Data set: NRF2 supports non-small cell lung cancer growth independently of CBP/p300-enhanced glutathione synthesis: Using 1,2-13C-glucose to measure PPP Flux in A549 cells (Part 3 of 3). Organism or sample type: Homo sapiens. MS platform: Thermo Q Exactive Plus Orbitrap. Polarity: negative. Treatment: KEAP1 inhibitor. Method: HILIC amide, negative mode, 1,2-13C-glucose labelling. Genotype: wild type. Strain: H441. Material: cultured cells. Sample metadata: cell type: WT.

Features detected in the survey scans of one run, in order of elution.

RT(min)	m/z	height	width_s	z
4.72	413.866	1.1e6	2	-
4.72	528.925	1.0e6	2	-
4.72	686.715	7.7e5	2	-
4.72	667.778	7.5e5	3	-
4.72	604.795	7.3e5	4	-
4.72	746.736	6.7e5	3	-
4.72	560.831	6.0e5	3	-
4.72	589.801	5.2e5	2	-
4.72	567.842	3.6e5	2	-
4.72	578.809	3.5e5	1	-
4.72	328.963	3.4e5	4	-
4.72	246.960	4.4e6	4	-
4.72	648.843	2.3e6	4	-
4.72	495.869	2.0e6	3	-
4.72	637.810	1.3e6	3	-
4.72	466.838	7.4e5	3	-
4.72	640.897	7.0e5	2	-
4.72	563.794	6.4e5	2	-
4.72	610.929	5.1e5	2	-
4.72	633.036	1.5e6	2	-
4.72	632.953	9.3e5	2	-
4.72	225.024	8.4e5	2	-
4.72	321.917	4.9e5	3	-
4.72	596.954	4.8e5	2	-
4.72	344.830	4.5e5	3	-
4.72	254.926	3.9e5	4	-
4.72	228.949	3.8e5	3	-
4.72	426.903	3.8e5	4	-
4.72	282.974	3.8e5	2	-
4.72	210.007	3.7e5	3	-
4.72	201.957	3.7e5	3	-
4.72	600.834	3.6e5	3	-
4.72	570.429	3.2e5	1	-
4.73	551.033	4.5e6	2	1
4.73	140.961	3.4e6	3	-
4.73	455.014	3.1e6	2	1
4.73	610.970	2.4e6	2	-
4.73	289.049	6.9e5	1	-
4.73	358.995	6.9e5	2	-
4.73	550.949	6.1e5	2	-
4.73	446.881	3.2e5	2	-
4.73	266.984	9.6e5	1	-
4.73	207.046	7.2e5	2	-
4.73	178.893	5.3e5	3	-
4.73	141.030	5.3e5	4	-
4.73	371.053	4.6e5	1	-
4.74	125.042	2.6e6	2	-
4.74	141.072	7.1e5	2	-
4.74	348.987	6.1e5	2	-
4.75	132.029	1.7e6	2	-
4.75	162.998	7.9e5	2	-
4.75	114.935	5.7e5	2	-
4.75	158.911	4.2e5	3	-
4.75	222.936	4.1e5	2	-
4.75	184.980	4.0e5	2	-
4.75	61.017	4.5e6	8	-
4.75	134.017	4.4e6	2	-
4.75	434.864	3.5e6	2	-
4.75	165.019	3.0e6	1	-
4.75	532.841	7.1e5	2	-
4.75	296.895	7.0e5	3	-
4.75	121.028	6.4e5	2	-
4.75	112.050	4.9e5	42	-
4.75	163.024	4.9e5	2	-
4.75	674.782	3.6e5	1	-
4.76	196.894	4.8e6	2	-
4.76	170.997	4.5e6	2	-
4.76	115.002	3.7e6	2	-
4.76	306.077	3.5e6	5	-
4.76	412.882	2.2e6	2	-
4.76	563.124	1.9e6	1	-
4.76	193.026	1.0e6	2	-
4.76	67.342	8.6e5	1	-
4.76	140.986	8.1e5	2	-
4.76	276.895	7.3e5	1	-
4.76	234.028	5.4e5	2	-
4.76	272.089	5.3e5	2	-
4.76	314.048	4.6e5	4	-
4.76	102.055	4.3e5	23	-
4.76	230.991	3.4e5	5	-
4.76	292.924	2.9e6	2	-
4.76	138.979	1.1e6	2	-
4.76	196.950	9.9e5	2	-
4.76	268.974	9.3e5	2	-
4.76	178.939	7.9e5	2	-
4.76	321.088	7.5e5	3	-
4.76	334.880	6.0e5	2	-
4.76	238.964	5.9e5	1	-
4.76	175.946	5.9e5	5	-
4.76	236.957	5.7e5	2	-
4.77	158.924	1.6e6	3	-
4.77	327.992	1.4e6	2	1
4.77	266.968	1.1e6	2	-
4.77	229.012	9.3e5	2	-
4.77	67.900	5.5e5	1	-
4.77	233.025	5.3e5	2	-
4.77	217.083	3.7e5	2	-
4.77	630.063	2.6e6	2	1
4.77	726.034	1.2e6	2	1
4.77	407.008	1.0e6	1	1
4.77	429.058	6.1e5	2	-
4.77	477.098	6.0e5	2	-
4.77	475.091	5.2e5	2	-
4.77	343.091	5.1e5	2	-
4.77	748.016	3.6e5	2	1
4.77	67.676	3.5e5	3	-
4.77	353.077	3.3e5	2	-
4.78	304.540	3.7e6	2	2
4.78	614.101	3.4e6	3	1
4.78	67.566	2.5e6	2	-
4.78	67.454	1.8e6	3	-
4.78	632.070	1.6e6	2	1
4.78	67.789	1.5e6	2	-
4.78	67.677	1.3e6	2	-
4.78	111.019	1.1e6	9	-
4.78	67.565	6.3e5	3	-
4.78	277.051	5.5e5	2	-
4.78	68.012	5.3e5	2	-
4.78	606.557	4.4e5	2	-
4.78	67.453	4.4e5	3	-
4.78	730.047	4.3e5	2	1
4.78	204.078	4.3e5	2	-
4.78	305.544	1.5e6	2	2
4.78	119.016	1.0e6	9	-
4.78	67.900	7.2e5	2	-
4.78	276.048	5.8e5	2	-
4.78	638.225	3.9e5	2	-
4.78	67.788	3.7e5	3	-
4.78	282.039	3.2e5	2	-
4.79	144.904	2.0e6	2	-
4.79	142.904	1.0e6	2	-
4.79	275.045	8.9e5	3	-
4.79	274.042	5.0e5	3	-
4.79	262.093	4.9e5	3	-
4.79	307.080	4.8e5	4	-
4.79	273.038	4.4e5	2	-
4.79	140.906	4.3e5	2	-
4.79	146.904	3.7e5	2	-
4.79	61.017	4.3e6	3	-
4.79	136.023	1.1e6	2	-
4.79	306.547	4.3e5	2	-
4.79	141.907	3.6e5	2	-
4.79	171.040	1.0e6	2	-
4.79	202.071	8.6e5	3	-
4.79	133.008	8.1e5	2	-
4.79	225.004	7.1e5	5	-
4.79	161.045	3.9e5	8	-
4.79	665.614	3.7e5	2	-
4.79	243.098	3.6e5	2	-
4.80	541.058	4.8e6	2	-
4.80	542.061	4.8e6	2	-
4.80	663.106	4.3e6	2	-
4.80	662.103	4.2e6	2	-
4.80	664.109	4.0e6	2	-
4.80	544.068	3.4e6	2	1
4.80	543.064	3.4e6	2	-
4.80	665.113	3.3e6	2	-
4.80	666.116	3.1e6	2	1
4.80	254.913	3.1e6	4	-
4.80	198.983	2.0e6	5	-
4.80	135.029	1.5e6	2	-
4.80	761.083	1.4e6	2	-
4.80	760.080	1.3e6	2	-
4.80	762.086	1.2e6	2	-
4.80	91.030	1.1e6	2	-
4.80	763.089	1.1e6	2	1
4.80	236.903	9.5e5	4	-
4.80	132.963	8.1e5	2	-
4.80	353.030	7.4e5	4	-
4.80	663.607	4.6e5	2	-
4.80	172.957	4.5e5	6	-
4.80	137.027	4.3e5	5	-
4.80	548.081	4.1e5	2	-
4.80	766.099	4.0e5	2	1
4.80	189.051	3.6e5	2	-
4.80	195.050	4.0e6	3	-
4.80	196.054	1.3e6	3	-
4.80	149.008	1.2e6	3	-
4.80	400.033	4.9e5	2	-
4.80	131.034	3.6e5	3	-
4.80	377.066	3.5e5	3	-
4.81	136.023	1.6e6	5	-
4.81	398.026	1.4e6	2	1
4.81	71.013	1.1e6	6	-
4.81	133.008	8.4e5	2	-
4.81	304.062	7.9e5	3	-
4.81	166.043	7.8e5	3	1
4.81	165.040	7.5e5	3	-
4.81	82.953	6.8e5	5	-
4.81	664.611	5.3e5	1	-
4.81	264.977	3.8e5	2	-
4.81	296.045	3.4e5	3	-
4.81	133.004	3.3e5	2	-
4.81	132.965	7.2e5	2	-
4.82	317.099	4.4e6	2	1
4.82	89.023	3.3e6	17	-
4.82	134.046	2.5e6	6	-
4.82	232.031	8.4e5	2	1
4.82	352.046	7.5e5	2	-
4.82	113.936	3.5e5	2	-
